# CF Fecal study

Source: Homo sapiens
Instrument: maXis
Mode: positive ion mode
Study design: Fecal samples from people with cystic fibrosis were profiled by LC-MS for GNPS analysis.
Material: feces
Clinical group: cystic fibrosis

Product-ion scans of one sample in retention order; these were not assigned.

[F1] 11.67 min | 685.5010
m/z=199.1477, abundance=10 | m/z=213.1621, abundance=10 | m/z=355.2651, abundance=41 | m/z=356.2644, abundance=8 | m/z=373.2707, abundance=12 |
m/z=454.2924, abundance=16 | m/z=682.4943, abundance=9 | m/z=683.4859, abundance=22 | m/z=683.6235, abundance=10 | m/z=685.5012, abundance=100

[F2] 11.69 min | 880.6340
m/z=266.2841, abundance=18 | m/z=272.2594, abundance=15 | m/z=284.2950, abundance=24 | m/z=520.5078, abundance=7 | m/z=538.5184, abundance=60 |
m/z=539.5219, abundance=23 | m/z=540.5266, abundance=7 | m/z=556.5299, abundance=100 | m/z=557.5317, abundance=40 | m/z=558.5359, abundance=8

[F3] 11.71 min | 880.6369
m/z=266.2841, abundance=11 | m/z=272.2588, abundance=14 | m/z=284.2941, abundance=25 | m/z=285.2961, abundance=6 | m/z=538.5192, abundance=54 |
m/z=539.5240, abundance=20 | m/z=540.5248, abundance=7 | m/z=556.5305, abundance=100 | m/z=557.5326, abundance=35 | m/z=558.5349, abundance=7

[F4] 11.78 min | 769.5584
m/z=105.0683, abundance=4 | m/z=117.0894, abundance=5 | m/z=184.0726, abundance=4 | m/z=233.1724, abundance=5 | m/z=339.2856, abundance=4 |
m/z=340.2887, abundance=5 | m/z=487.2979, abundance=4 | m/z=694.5516, abundance=4 | m/z=713.5522, abundance=5 | m/z=769.5566, abundance=100

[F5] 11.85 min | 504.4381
m/z=256.2644, abundance=5 | m/z=504.4384, abundance=100

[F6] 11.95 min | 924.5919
m/z=144.0764, abundance=43 | m/z=149.0956, abundance=34 | m/z=166.0895, abundance=50 | m/z=177.1122, abundance=85 | m/z=221.1375, abundance=40 |
m/z=513.3942, abundance=45 | m/z=557.4196, abundance=44 | m/z=921.6127, abundance=33 | m/z=922.0074, abundance=43 | m/z=924.5951, abundance=100

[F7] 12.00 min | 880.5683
m/z=133.0858, abundance=52 | m/z=144.0770, abundance=40 | m/z=149.0951, abundance=27 | m/z=166.0900, abundance=28 | m/z=177.1114, abundance=44 |
m/z=188.1019, abundance=35 | m/z=557.4203, abundance=33 | m/z=878.0917, abundance=27 | m/z=878.5912, abundance=31 | m/z=880.5698, abundance=100

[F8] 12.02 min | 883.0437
m/z=133.0842, abundance=11 | m/z=144.0759, abundance=23 | m/z=149.0952, abundance=17 | m/z=166.0895, abundance=12 | m/z=188.1033, abundance=12 |
m/z=513.3896, abundance=12 | m/z=880.0649, abundance=41 | m/z=880.5676, abundance=35 | m/z=881.0687, abundance=21 | m/z=883.0434, abundance=100

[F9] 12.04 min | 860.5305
m/z=133.0852, abundance=14 | m/z=144.0765, abundance=18 | m/z=149.0952, abundance=18 | m/z=166.0896, abundance=22 | m/z=177.1108, abundance=12 |
m/z=188.1017, abundance=12 | m/z=557.4150, abundance=9 | m/z=858.0526, abundance=31 | m/z=858.5563, abundance=17 | m/z=860.5303, abundance=100

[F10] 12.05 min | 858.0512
m/z=133.0862, abundance=81 | m/z=144.0766, abundance=97 | m/z=149.0979, abundance=92 | m/z=166.0890, abundance=94 | m/z=188.1023, abundance=64 |
m/z=221.1379, abundance=67 | m/z=249.1113, abundance=60 | m/z=513.3959, abundance=66 | m/z=557.4202, abundance=75 | m/z=858.0555, abundance=100

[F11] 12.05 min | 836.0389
m/z=133.0853, abundance=39 | m/z=144.0766, abundance=42 | m/z=149.0958, abundance=52 | m/z=166.0894, abundance=44 | m/z=177.1111, abundance=54 |
m/z=188.1018, abundance=23 | m/z=293.1382, abundance=28 | m/z=513.3951, abundance=24 | m/z=833.5588, abundance=34 | m/z=836.0381, abundance=100

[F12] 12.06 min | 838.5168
m/z=133.0874, abundance=4 | m/z=144.0749, abundance=8 | m/z=149.0949, abundance=7 | m/z=166.0908, abundance=6 | m/z=249.1116, abundance=7 |
m/z=513.3911, abundance=5 | m/z=557.4199, abundance=4 | m/z=836.0372, abundance=26 | m/z=836.5404, abundance=22 | m/z=838.5167, abundance=100

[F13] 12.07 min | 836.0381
m/z=144.0763, abundance=46 | m/z=149.0955, abundance=46 | m/z=166.0899, abundance=56 | m/z=177.1113, abundance=30 | m/z=293.1397, abundance=40 |
m/z=513.3954, abundance=29 | m/z=557.4191, abundance=44 | m/z=833.5539, abundance=43 | m/z=834.0587, abundance=36 | m/z=836.0395, abundance=100

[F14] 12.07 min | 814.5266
m/z=144.0754, abundance=26 | m/z=149.0954, abundance=37 | m/z=166.0893, abundance=25 | m/z=249.1120, abundance=19 | m/z=293.1381, abundance=20 |
m/z=513.3909, abundance=23 | m/z=557.4175, abundance=21 | m/z=812.0494, abundance=34 | m/z=812.5529, abundance=27 | m/z=814.5281, abundance=100

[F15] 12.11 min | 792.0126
m/z=133.0850, abundance=15 | m/z=144.0763, abundance=20 | m/z=149.0958, abundance=31 | m/z=166.0898, abundance=19 | m/z=177.1109, abundance=16 |
m/z=293.1370, abundance=13 | m/z=513.3934, abundance=15 | m/z=789.5347, abundance=21 | m/z=790.0366, abundance=23 | m/z=792.0140, abundance=100

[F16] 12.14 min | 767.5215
m/z=133.0860, abundance=32 | m/z=144.0766, abundance=40 | m/z=149.0951, abundance=100 | m/z=166.0894, abundance=33 | m/z=177.1134, abundance=29 |
m/z=249.1115, abundance=36 | m/z=293.1377, abundance=47 | m/z=513.3938, abundance=30 | m/z=557.4194, abundance=39 | m/z=767.5209, abundance=61

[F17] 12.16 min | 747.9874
m/z=133.0856, abundance=13 | m/z=144.0766, abundance=16 | m/z=149.0963, abundance=25 | m/z=166.0899, abundance=15 | m/z=177.1115, abundance=11 |
m/z=249.1128, abundance=10 | m/z=293.1395, abundance=9 | m/z=745.5060, abundance=21 | m/z=746.0090, abundance=16 | m/z=747.9862, abundance=100

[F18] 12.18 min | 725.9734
m/z=133.0861, abundance=12 | m/z=149.0955, abundance=34 | m/z=166.0896, abundance=15 | m/z=249.1119, abundance=17 | m/z=293.1393, abundance=13 |
m/z=722.5527, abundance=21 | m/z=723.4944, abundance=14 | m/z=723.5574, abundance=15 | m/z=723.9984, abundance=13 | m/z=725.9738, abundance=100

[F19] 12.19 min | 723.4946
m/z=133.0855, abundance=63 | m/z=144.0763, abundance=56 | m/z=149.0956, abundance=100 | m/z=166.0887, abundance=39 | m/z=177.1113, abundance=43 |
m/z=249.1123, abundance=66 | m/z=293.1381, abundance=68 | m/z=513.3915, abundance=35 | m/z=557.4210, abundance=26 | m/z=723.4951, abundance=54

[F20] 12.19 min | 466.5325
m/z=239.1478, abundance=5 | m/z=242.2475, abundance=8 | m/z=242.2803, abundance=7 | m/z=256.2579, abundance=7 | m/z=466.5294, abundance=100

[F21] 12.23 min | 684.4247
m/z=133.0858, abundance=6 | m/z=149.0952, abundance=12 | m/z=177.1097, abundance=6 | m/z=293.1402, abundance=6 | m/z=513.3937, abundance=6 |
m/z=673.4321, abundance=6 | m/z=673.9270, abundance=6 | m/z=681.9462, abundance=21 | m/z=682.4472, abundance=26 | m/z=684.4255, abundance=100

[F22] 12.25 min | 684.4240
m/z=133.0839, abundance=6 | m/z=149.0950, abundance=16 | m/z=177.1114, abundance=7 | m/z=249.1116, abundance=7 | m/z=293.1362, abundance=7 |
m/z=458.2423, abundance=7 | m/z=673.9291, abundance=6 | m/z=681.9452, abundance=25 | m/z=682.4453, abundance=28 | m/z=684.4249, abundance=100

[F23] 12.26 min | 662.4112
m/z=133.0864, abundance=10 | m/z=149.0937, abundance=19 | m/z=227.2005, abundance=9 | m/z=293.1366, abundance=11 | m/z=513.3957, abundance=10 |
m/z=651.4161, abundance=12 | m/z=651.9197, abundance=11 | m/z=659.9330, abundance=23 | m/z=660.4355, abundance=30 | m/z=662.4102, abundance=100

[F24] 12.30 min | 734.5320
m/z=144.0754, abundance=7 | m/z=282.2780, abundance=8 | m/z=300.2896, abundance=8 | m/z=414.2984, abundance=12 | m/z=415.3030, abundance=10 |
m/z=454.2873, abundance=9 | m/z=572.5248, abundance=17 | m/z=573.5227, abundance=10 | m/z=731.5486, abundance=8 | m/z=734.5294, abundance=100

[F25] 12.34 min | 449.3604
m/z=187.0356, abundance=6 | m/z=447.3398, abundance=13 | m/z=449.3615, abundance=100

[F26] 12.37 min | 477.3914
m/z=305.2460, abundance=4 | m/z=477.3910, abundance=100

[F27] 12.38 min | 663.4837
m/z=383.1392, abundance=11 | m/z=421.2673, abundance=23 | m/z=439.2018, abundance=35 | m/z=440.2060, abundance=18 | m/z=495.2661, abundance=38 |
m/z=496.2697, abundance=20 | m/z=576.4606, abundance=18 | m/z=577.4615, abundance=15 | m/z=607.3900, abundance=11 | m/z=663.4921, abundance=100

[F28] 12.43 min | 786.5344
m/z=124.0872, abundance=100 | m/z=125.0868, abundance=19 | m/z=236.2349, abundance=4 | m/z=291.2232, abundance=4 | m/z=439.2091, abundance=4 |
m/z=495.2651, abundance=5 | m/z=663.4526, abundance=11 | m/z=664.4531, abundance=7

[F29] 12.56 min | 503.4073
m/z=306.2793, abundance=8 | m/z=324.2864, abundance=5 | m/z=457.2748, abundance=4 | m/z=501.3809, abundance=3 | m/z=503.4066, abundance=100

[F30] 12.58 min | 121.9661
m/z=105.9511, abundance=50 | m/z=121.9654, abundance=100
